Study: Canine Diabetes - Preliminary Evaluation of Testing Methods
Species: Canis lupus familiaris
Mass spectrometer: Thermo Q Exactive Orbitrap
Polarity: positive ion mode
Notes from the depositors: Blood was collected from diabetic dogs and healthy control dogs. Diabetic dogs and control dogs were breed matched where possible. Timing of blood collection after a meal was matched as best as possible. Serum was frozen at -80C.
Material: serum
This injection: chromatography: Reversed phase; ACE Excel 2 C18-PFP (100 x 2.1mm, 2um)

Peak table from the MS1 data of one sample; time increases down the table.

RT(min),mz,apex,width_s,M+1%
9.10,102.0594,2.2e5,6,-
9.10,90.5068,2.1e5,17,-
9.10,363.2368,1.8e5,3,-
9.12,77.9985,1.4e5,13,-
9.12,414.3053,9.1e4,7,-
9.13,277.1040,9.5e4,9,-
9.14,79.0178,2.8e5,11,-
9.14,329.1563,2.1e5,4,-
9.15,233.0916,3.7e5,3,-
9.15,82.5371,3.7e5,10,-
9.15,223.1302,9.1e4,8,-
9.17,83.5169,2.2e5,17,-
9.17,143.0700,2.0e5,4,-
9.17,189.0752,1.8e5,3,-
9.17,207.5751,1.3e5,3,-
9.17,166.0496,1.3e5,4,-
9.17,183.1378,1.0e5,9,-
9.17,228.0880,8.9e4,3,-
9.17,129.0547,8.8e4,6,-
9.17,148.0391,8.5e4,4,-
9.17,387.1981,8.3e4,4,-
9.17,291.1193,8.2e4,4,-
9.18,177.1270,2.2e5,4,-
9.18,516.2985,2.0e5,3,-
9.18,269.1357,1.4e5,10,-
9.18,188.0703,1.4e5,3,-
9.18,458.3319,9.0e4,9,29
9.19,167.0699,2.2e5,3,-
9.19,199.1304,1.8e5,4,-
9.19,184.0573,1.7e5,2,-
9.19,177.1481,1.3e5,4,-
9.19,265.0815,1.0e5,3,-
9.19,195.1375,1.0e5,4,-
9.19,441.2453,8.4e4,6,-
9.21,202.1434,2.1e5,3,-
9.21,90.5484,9.8e4,56,-
9.21,90.0086,9.3e4,133,-
9.21,209.1165,8.8e4,4,-
9.21,219.1375,8.2e4,3,-
9.21,227.1274,7.6e4,5,-
9.22,171.1013,7.3e5,3,9
9.22,189.1119,4.3e5,3,-
9.22,175.5728,3.8e5,3,-
9.22,268.0851,1.6e5,3,-
9.22,143.5516,1.2e5,3,-
9.22,90.5498,8.0e4,13,-
9.23,163.5440,6.5e5,4,13
9.23,188.0614,1.8e5,3,-
9.23,242.0475,1.4e5,5,-
9.23,152.0360,1.2e5,4,-
9.23,125.0960,1.2e5,5,-
9.25,208.1304,2.2e5,13,11
9.25,186.1486,1.6e5,13,-
9.26,502.3575,7.8e4,9,33
9.27,152.9469,9.9e4,139,-
9.29,279.1197,2.4e5,5,-
9.29,155.1063,1.6e5,9,-
9.29,274.1643,1.3e5,4,-
9.29,109.1013,1.2e5,5,-
9.29,147.0620,1.2e5,3,-
9.29,148.0755,9.4e4,3,-
9.30,73.5316,1.3e5,7,-
9.30,222.1117,1.3e5,3,-
9.31,256.1689,9.7e4,3,-
9.31,155.0466,7.7e4,3,-
9.32,95.0438,2.6e5,26,-
9.32,90.5067,2.3e5,5,-
9.34,82.5371,3.6e5,10,-
9.34,77.9985,1.2e5,13,-
9.34,222.1695,1.1e5,5,-
9.34,91.5045,9.9e4,17,-
9.35,208.1539,9.1e5,4,9
9.35,170.5534,7.6e5,3,-
9.35,131.1065,5.2e5,8,9
9.35,156.0672,2.5e5,4,13
9.35,73.0648,2.3e5,5,-
9.35,130.0497,2.3e5,3,-
9.35,236.1849,2.0e5,4,-
9.35,132.0840,9.9e4,3,-
9.36,220.1360,4.9e5,3,-
9.36,201.1119,9.8e4,6,-
9.36,88.5090,9.7e4,29,-
9.36,203.1094,9.0e4,3,-
9.36,245.1380,8.1e4,3,-
9.39,102.0610,3.2e5,88,-
9.39,251.1613,2.5e5,4,-
9.39,251.1249,2.1e5,8,14
9.40,211.1689,1.0e5,3,-
9.40,362.2525,7.7e4,2,-
9.42,516.2984,7.5e5,3,28
9.42,82.5371,3.8e5,26,-
9.42,90.5067,2.4e5,7,-
9.42,554.2448,1.4e5,3,-
9.42,498.2879,1.3e5,3,-
9.42,480.2776,9.8e4,3,-
9.42,462.2668,8.7e4,3,-
9.42,538.2801,8.0e4,3,-
9.42,112.0282,7.4e4,54,-
9.44,267.1198,2.4e5,4,-
9.44,262.1644,7.7e4,4,-
